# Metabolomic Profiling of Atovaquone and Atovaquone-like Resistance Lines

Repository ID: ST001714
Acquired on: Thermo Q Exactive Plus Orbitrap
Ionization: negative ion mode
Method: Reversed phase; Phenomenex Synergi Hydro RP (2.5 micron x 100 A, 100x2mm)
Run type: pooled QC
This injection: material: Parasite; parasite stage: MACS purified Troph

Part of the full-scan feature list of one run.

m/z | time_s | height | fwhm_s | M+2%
151.061 | 43 | 1.2e6 | 56 | -
201.025 | 46 | 8.8e6 | 4 | 14
343.037 | 46 | 2.2e6 | 4 | 27
202.026 | 46 | 8.9e5 | 5 | 9
283.028 | 48 | 3.1e6 | 5 | 14
365.031 | 48 | 1.6e6 | 6 | 13
447.035 | 49 | 1.5e6 | 6 | 11
143.021 | 65 | 1.2e6 | 12 | -
169.048 | 65 | 9.6e5 | 23 | -
551.032 | 67 | 3.9e6 | 10 | 3
633.035 | 67 | 2.1e6 | 10 | 4
500.977 | 67 | 2.1e6 | 9 | 12
731.012 | 67 | 1.8e6 | 11 | 8
715.038 | 67 | 1.2e6 | 12 | 5
141.017 | 67 | 1.2e8 | 15 | -
223.020 | 67 | 2.2e7 | 16 | -
305.023 | 67 | 2.1e7 | 13 | 1
387.026 | 67 | 1.3e7 | 12 | 2
156.991 | 67 | 9.4e6 | 12 | 8
320.997 | 67 | 8.7e6 | 10 | 8
403.000 | 67 | 8.2e6 | 10 | 7
469.029 | 67 | 6.7e6 | 11 | 2
485.003 | 67 | 6.0e6 | 10 | 5
567.006 | 67 | 4.6e6 | 10 | 6
649.009 | 67 | 3.2e6 | 8 | 6
418.974 | 67 | 2.1e6 | 9 | 14
582.980 | 67 | 2.0e6 | 9 | 12
664.983 | 67 | 1.7e6 | 9 | 14
336.971 | 67 | 1.3e6 | 9 | -
746.986 | 67 | 1.2e6 | 10 | 12
238.994 | 68 | 3.5e6 | 12 | 1
263.097 | 69 | 1.1e6 | 5 | 5
184.059 | 69 | 1.1e6 | 5 | -
154.062 | 69 | 1.1e6 | 5 | -
173.104 | 69 | 6.7e5 | 5 | -
324.202 | 72 | 7.8e5 | 3 | -
227.065 | 72 | 2.6e6 | 3 | -
401.097 | 72 | 1.7e6 | 3 | 4
186.038 | 72 | 1.7e6 | 3 | -
213.049 | 72 | 1.4e6 | 3 | -
483.100 | 72 | 7.1e5 | 2 | -
170.043 | 72 | 6.8e5 | 3 | -
309.068 | 72 | 6.8e5 | 2 | -
319.094 | 73 | 1.1e7 | 2 | 4
131.046 | 73 | 3.3e6 | 5 | -
239.077 | 73 | 3.2e6 | 12 | -
104.035 | 73 | 1.7e6 | 5 | -
335.068 | 73 | 1.2e6 | 3 | 5
151.061 | 73 | 8.0e5 | 8 | -
200.054 | 73 | 7.0e5 | 2 | -
145.062 | 73 | 1.5e7 | 6 | 1
327.141 | 73 | 2.7e6 | 3 | -
286.114 | 73 | 2.1e6 | 2 | -
118.051 | 73 | 1.7e6 | 2 | -
405.142 | 73 | 1.4e6 | 3 | 3
325.125 | 73 | 1.2e6 | 3 | -
270.119 | 73 | 1.1e6 | 2 | -
284.098 | 73 | 7.8e5 | 2 | -
313.125 | 73 | 6.7e5 | 3 | -
497.172 | 74 | 5.6e6 | 4 | 7
300.130 | 74 | 2.4e6 | 2 | -
369.145 | 74 | 1.1e6 | 5 | -
383.160 | 74 | 4.5e6 | 5 | 4
735.271 | 74 | 7.7e5 | 6 | 16
130.051 | 75 | 1.0e6 | 4 | -
237.091 | 77 | 2.4e8 | 9 | 4
419.170 | 77 | 1.0e8 | 8 | 4
475.190 | 77 | 3.4e7 | 6 | 8
417.155 | 77 | 1.4e7 | 8 | -
179.056 | 77 | 5.1e6 | 10 | -
713.289 | 77 | 1.8e6 | 5 | 11
238.089 | 77 | 1.1e6 | 9 | -
238.091 | 77 | 1.1e6 | 9 | -
130.051 | 77 | 9.8e5 | 4 | -
181.072 | 77 | 4.2e7 | 9 | 1
241.092 | 77 | 3.1e6 | 10 | -
378.110 | 80 | 3.7e6 | 8 | 4
658.256 | 80 | 1.3e6 | 5 | 7
420.158 | 81 | 4.9e6 | 8 | -
424.158 | 81 | 6.8e5 | 7 | -
322.091 | 81 | 1.4e6 | 8 | -
320.075 | 81 | 6.9e5 | 8 | -
242.079 | 85 | 2.0e7 | 10 | 1
140.012 | 85 | 1.3e7 | 11 | -
168.043 | 85 | 4.6e6 | 11 | 1
114.056 | 85 | 3.3e6 | 9 | -
323.078 | 85 | 2.0e6 | 8 | -
217.048 | 85 | 1.0e6 | 12 | 32
401.160 | 85 | 7.7e5 | 7 | 4
425.146 | 85 | 7.4e5 | 8 | -
296.135 | 85 | 6.9e5 | 6 | -
415.183 | 87 | 1.1e6 | 7 | 2
195.087 | 90 | 5.8e6 | 6 | 1
163.061 | 91 | 7.4e6 | 5 | 1
223.082 | 92 | 7.6e6 | 5 | 2
252.145 | 93 | 1.1e6 | 5 | -
280.140 | 93 | 4.6e6 | 4 | 1
298.150 | 94 | 1.5e6 | 5 | 1
299.137 | 94 | 9.2e5 | 5 | -
116.072 | 94 | 2.3e7 | 5 | -
